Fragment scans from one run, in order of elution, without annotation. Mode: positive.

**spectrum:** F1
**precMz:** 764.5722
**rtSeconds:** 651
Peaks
102.1285(100.0)
495.2603(36.7)
663.4534(30.7)
551.3315(20.7)
607.3929(18.7)
439.1989(12.9)
551.3009(9.6)
80.0514(5.7)
102.0910(3.5)
439.2267(2.9)
607.3426(2.7)
100.1125(2.2)
551.3743(2.2)
663.5009(2.0)
END

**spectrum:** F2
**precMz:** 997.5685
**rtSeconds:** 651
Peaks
335.1245(100.0)
685.4218(12.7)
END

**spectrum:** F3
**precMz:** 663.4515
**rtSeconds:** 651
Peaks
495.2607(100.0)
551.3227(92.6)
607.3855(76.9)
663.4455(53.7)
439.2003(40.1)
383.1385(18.5)
327.0771(7.5)
608.3953(5.0)
552.3278(3.7)
496.2679(2.9)
END

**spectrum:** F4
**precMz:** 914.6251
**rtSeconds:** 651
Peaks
663.4474(100.0)
607.3860(19.7)
235.1513(17.7)
252.1805(14.4)
551.3306(11.7)
495.2581(8.5)
607.4077(7.0)
207.1568(6.8)
680.4547(5.7)
680.4985(2.5)
151.0955(2.3)
END

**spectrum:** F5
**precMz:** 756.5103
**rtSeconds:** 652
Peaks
495.2641(100.0)
439.2037(68.2)
551.3284(40.2)
383.1426(23.3)
607.3842(16.6)
327.0812(11.8)
94.0653(7.1)
663.4481(5.4)
363.1709(4.5)
756.5076(3.0)
551.3663(3.0)
496.2484(2.7)
440.2137(2.7)
493.7157(2.3)
END

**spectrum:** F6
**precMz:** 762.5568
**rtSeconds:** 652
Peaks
762.5563(100.0)
100.1129(28.1)
551.3259(14.6)
663.4444(14.6)
663.4657(8.7)
607.3882(6.1)
495.2568(3.4)
607.4059(1.9)
83.0831(1.7)
55.0587(1.1)
439.2078(0.8)
100.0749(0.8)
END

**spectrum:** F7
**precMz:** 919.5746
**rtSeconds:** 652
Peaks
257.1369(100.0)
122.0990(19.8)
608.3911(11.0)
551.2977(5.5)
239.1517(5.4)
884.6274(4.2)
663.4413(3.6)
664.4702(3.6)
END

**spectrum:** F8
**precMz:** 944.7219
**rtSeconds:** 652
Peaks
663.4531(100.0)
607.3890(34.4)
551.3232(28.2)
495.2646(13.2)
944.7270(13.0)
608.3789(5.0)
664.4538(3.5)
439.1885(2.2)
END

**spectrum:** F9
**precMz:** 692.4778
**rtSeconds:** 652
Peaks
495.2657(100.0)
439.2018(83.8)
383.1409(39.0)
327.0767(26.2)
551.3309(22.2)
663.4464(17.5)
607.3809(8.9)
184.0744(7.9)
607.4062(6.8)
251.0479(5.4)
663.4308(4.3)
440.2167(3.3)
692.4719(2.7)
440.2006(2.4)
307.1207(2.2)
END

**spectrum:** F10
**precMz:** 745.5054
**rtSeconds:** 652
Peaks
745.4982(100.0)
80.0510(64.2)
685.4280(42.4)
666.4529(41.8)
81.0542(26.5)
666.4835(24.5)
665.4700(22.4)
687.4479(20.5)
498.2771(20.0)
610.4100(17.2)
497.2730(16.9)
609.3993(16.6)
552.3397(13.2)
553.3317(11.2)
610.3810(11.1)
665.4503(8.7)
695.6237(7.4)
414.3930(6.3)
END

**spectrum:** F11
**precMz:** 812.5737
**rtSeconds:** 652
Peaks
150.1282(100.0)
497.2706(14.2)
498.2822(5.7)
148.1118(4.7)
80.0505(4.6)
650.5735(3.3)
END

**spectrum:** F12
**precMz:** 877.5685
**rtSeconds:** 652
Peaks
215.1249(100.0)
664.4510(74.6)
214.2517(60.9)
215.0874(22.0)
686.4360(16.8)
663.4057(11.0)
215.2560(11.0)
652.5944(10.9)
213.1460(3.1)
150.1246(2.6)
END

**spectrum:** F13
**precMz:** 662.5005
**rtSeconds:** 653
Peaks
495.2661(100.0)
551.3290(76.3)
607.3898(71.4)
439.2029(37.3)
383.1422(9.9)
327.0747(3.6)
594.5059(3.5)
662.4919(2.5)
END

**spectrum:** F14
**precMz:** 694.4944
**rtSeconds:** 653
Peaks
495.2624(100.0)
663.4467(99.2)
439.2004(88.9)
607.3906(60.7)
551.3307(40.8)
383.1369(38.7)
495.2927(20.8)
663.4210(19.3)
327.0851(19.1)
663.4813(18.7)
547.4636(9.1)
551.3066(7.1)
413.3799(6.9)
676.6862(6.5)
423.2928(5.1)
423.3139(5.1)
424.3755(4.6)
423.3606(4.6)
END

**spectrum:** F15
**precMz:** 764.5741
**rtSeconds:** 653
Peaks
102.1289(100.0)
663.4553(53.1)
764.5683(49.9)
607.3923(20.4)
495.2653(18.2)
551.3289(11.4)
384.3285(5.4)
102.0926(4.4)
664.4534(3.6)
551.3499(3.4)
439.2058(2.9)
END

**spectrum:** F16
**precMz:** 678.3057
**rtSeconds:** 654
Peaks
439.2120(100.0)
152.0593(99.1)
661.4706(75.5)
383.1265(71.9)
247.2037(46.2)
327.0797(39.8)
177.1076(29.3)
89.0601(20.8)
495.2733(16.3)
439.1966(15.4)
END

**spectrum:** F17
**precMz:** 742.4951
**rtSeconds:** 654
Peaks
80.0510(100.0)
663.4532(57.4)
742.4931(52.7)
607.3904(32.5)
495.2668(25.5)
551.3271(25.5)
439.2050(6.4)
END

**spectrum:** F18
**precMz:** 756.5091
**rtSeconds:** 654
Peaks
495.2689(100.0)
551.3157(44.7)
607.3926(29.7)
439.2004(29.3)
383.1504(20.6)
80.0519(20.4)
94.0659(18.6)
495.2438(17.5)
663.4553(15.2)
439.2260(13.7)
551.3478(8.1)
685.4379(7.8)
327.0838(6.5)
663.4301(5.4)
738.5403(4.6)
307.1105(3.0)
END

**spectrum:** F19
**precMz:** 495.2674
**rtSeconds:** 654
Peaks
495.2619(100.0)
327.0813(65.3)
439.2010(45.6)
383.1428(44.0)
383.1237(39.7)
134.0656(3.4)
101.0582(1.5)
END

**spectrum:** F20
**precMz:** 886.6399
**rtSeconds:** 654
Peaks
663.4677(100.0)
207.1624(39.5)
886.6522(31.7)
607.3804(30.0)
663.4374(29.4)
455.3605(26.0)
224.1873(22.8)
241.2182(21.3)
224.1644(16.0)
686.4396(16.0)
869.5827(13.5)
607.4282(11.3)
551.3245(10.7)
222.1449(10.2)
495.2790(10.2)
680.4688(7.9)
297.2731(7.9)
145.1260(7.3)
END

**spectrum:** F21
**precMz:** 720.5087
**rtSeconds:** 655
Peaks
667.5923(100.0)
703.6160(39.5)
385.3212(25.5)
402.3510(21.8)
403.3538(20.7)
685.6079(20.5)
663.4487(17.7)
386.3274(16.5)
720.5002(13.9)
401.3489(12.3)
384.3182(11.6)
523.4617(7.9)
685.5225(7.0)
665.6030(7.0)
495.2648(4.3)
551.3051(4.0)
666.6018(4.0)
184.0751(3.6)
END

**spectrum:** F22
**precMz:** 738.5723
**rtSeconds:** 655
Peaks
675.6850(100.0)
735.6497(78.9)
735.6173(56.7)
693.6790(49.1)
663.4614(48.0)
74.0980(34.9)
735.5867(25.3)
665.4663(18.0)
703.5754(12.4)
76.0801(12.2)
664.4556(12.0)
495.2459(10.4)
75.1045(10.1)
553.3394(5.5)
364.3689(4.4)
END

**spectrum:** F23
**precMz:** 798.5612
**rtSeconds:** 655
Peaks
136.1131(100.0)
663.4617(21.8)
607.3920(18.6)
551.3188(18.2)
495.2761(13.7)
91.0558(10.6)
663.4365(9.2)
551.3493(5.9)
136.0686(5.0)
745.5735(3.0)
119.0504(2.6)
END

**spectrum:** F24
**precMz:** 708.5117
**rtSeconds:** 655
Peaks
663.4536(100.0)
607.3905(68.0)
551.3289(59.7)
495.2646(56.2)
708.5131(52.6)
439.2050(16.6)
383.1413(3.1)
664.4676(2.7)
END

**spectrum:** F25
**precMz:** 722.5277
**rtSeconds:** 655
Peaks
722.5255(100.0)
663.4556(72.3)
495.2680(43.3)
551.3284(37.7)
607.3915(35.7)
439.2009(14.2)
60.0839(6.4)
708.5991(4.9)
552.3391(2.3)
383.1470(2.1)
496.2719(2.0)
383.1296(1.7)
708.6461(1.6)
END

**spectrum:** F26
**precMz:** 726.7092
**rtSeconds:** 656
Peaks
685.4356(100.0)
645.6250(69.9)
681.6529(37.7)
663.6314(22.4)
686.4379(15.8)
645.5916(13.7)
381.3815(11.4)
364.3529(6.0)
681.6082(4.1)
100.1149(4.1)
685.3863(3.4)
667.6320(3.3)
546.5115(3.0)
663.6658(2.4)
END

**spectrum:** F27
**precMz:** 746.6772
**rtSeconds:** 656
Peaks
665.5962(100.0)
701.6146(50.4)
384.3260(37.4)
401.3535(30.5)
683.5968(19.6)
746.6697(9.6)
355.2960(4.3)
683.6352(3.1)
666.5969(2.9)
184.0751(2.9)
669.6160(2.9)
367.3003(2.2)
729.6312(2.1)
693.6136(2.0)
END

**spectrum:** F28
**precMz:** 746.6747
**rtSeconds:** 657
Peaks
665.5923(100.0)
701.6149(55.9)
384.3237(41.6)
401.3520(28.2)
683.5992(18.5)
746.6716(5.4)
693.6287(4.6)
355.2906(3.5)
367.2999(3.2)
729.6596(3.0)
683.5526(2.5)
385.3242(2.3)
666.5920(2.2)
355.3119(2.1)
669.6252(2.1)
END

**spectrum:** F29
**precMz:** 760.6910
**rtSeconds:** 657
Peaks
665.5961(100.0)
723.5986(84.1)
701.6133(72.7)
384.3260(36.3)
401.3539(33.5)
683.6018(18.4)
697.6493(4.4)
666.5927(3.1)
355.3009(2.6)
403.3490(2.4)
666.6084(2.2)
END

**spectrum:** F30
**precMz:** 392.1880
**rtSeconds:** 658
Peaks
149.0241(100.0)
80.0508(89.5)
150.0275(64.1)
134.0679(36.0)
133.0665(33.2)
87.0460(29.8)
306.2163(22.5)
147.0801(16.9)
105.0721(15.4)
121.0668(14.1)
375.1928(12.4)
108.0543(10.0)
135.0755(10.0)
110.0690(9.0)
107.0449(8.9)
94.0678(8.3)
164.0909(8.2)
79.0576(7.6)
END

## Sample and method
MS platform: TripleTOF 5600
This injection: run type: pooled QC; method: positive mode, TripleTOF 5600
Project: Nitrogen deposition soil samples
Accession: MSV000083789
